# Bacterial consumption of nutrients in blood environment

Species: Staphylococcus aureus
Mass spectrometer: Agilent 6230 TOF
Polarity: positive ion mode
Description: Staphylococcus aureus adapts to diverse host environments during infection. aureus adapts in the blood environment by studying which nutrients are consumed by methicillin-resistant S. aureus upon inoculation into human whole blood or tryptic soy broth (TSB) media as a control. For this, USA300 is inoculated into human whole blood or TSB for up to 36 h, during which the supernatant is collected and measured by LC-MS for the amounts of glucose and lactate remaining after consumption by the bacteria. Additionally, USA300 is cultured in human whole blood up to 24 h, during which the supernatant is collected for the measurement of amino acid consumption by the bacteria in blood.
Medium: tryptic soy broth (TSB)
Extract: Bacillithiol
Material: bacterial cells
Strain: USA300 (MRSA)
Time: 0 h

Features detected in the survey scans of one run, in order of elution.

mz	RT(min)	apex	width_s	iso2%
281.161	11.48	9.5e3	7	-
184.035	11.48	8.4e3	30	-
349.189	11.48	7.5e3	25	-
280.173	11.50	8.9e3	15	-
241.090	11.50	8.1e3	25	-
495.235	11.50	8.0e3	11	-
80.948	11.52	1.4e4	188	-
293.163	11.53	1.3e4	18	-
398.106	11.53	1.0e4	10	-
339.209	11.53	8.7e3	11	-
71.062	11.53	8.6e3	21	-
795.191	11.53	7.7e3	9	-
94.064	11.55	1.2e4	99	-
127.075	11.55	1.2e4	53	-
86.060	11.55	1.1e4	119	-
426.219	11.55	8.4e3	19	-
287.101	11.55	7.8e3	13	-
165.107	11.56	1.2e4	10	-
352.902	11.56	1.0e4	101	-
143.005	11.58	1.2e4	25	-
251.124	11.58	1.0e4	27	-
184.038	11.58	9.1e3	8	-
231.124	11.58	7.7e3	12	-
323.180	11.58	7.2e3	8	-
231.187	11.60	9.0e3	7	-
218.147	11.60	7.7e3	7	-
293.168	11.61	1.4e4	65	-
86.095	11.61	9.1e3	176	-
143.150	11.63	1.4e4	72	-
266.165	11.63	1.0e4	12	-
198.124	11.63	7.4e3	6	-
263.176	11.65	8.4e3	18	-
241.088	11.70	8.9e3	23	-
400.315	11.70	7.4e3	25	-
155.128	11.73	1.7e4	130	-
170.128	11.73	1.4e4	6	-
279.158	11.73	1.2e4	53	-
239.127	11.73	1.0e4	40	-
171.106	11.73	8.7e3	41	-
121.975	11.75	8.2e3	138	-
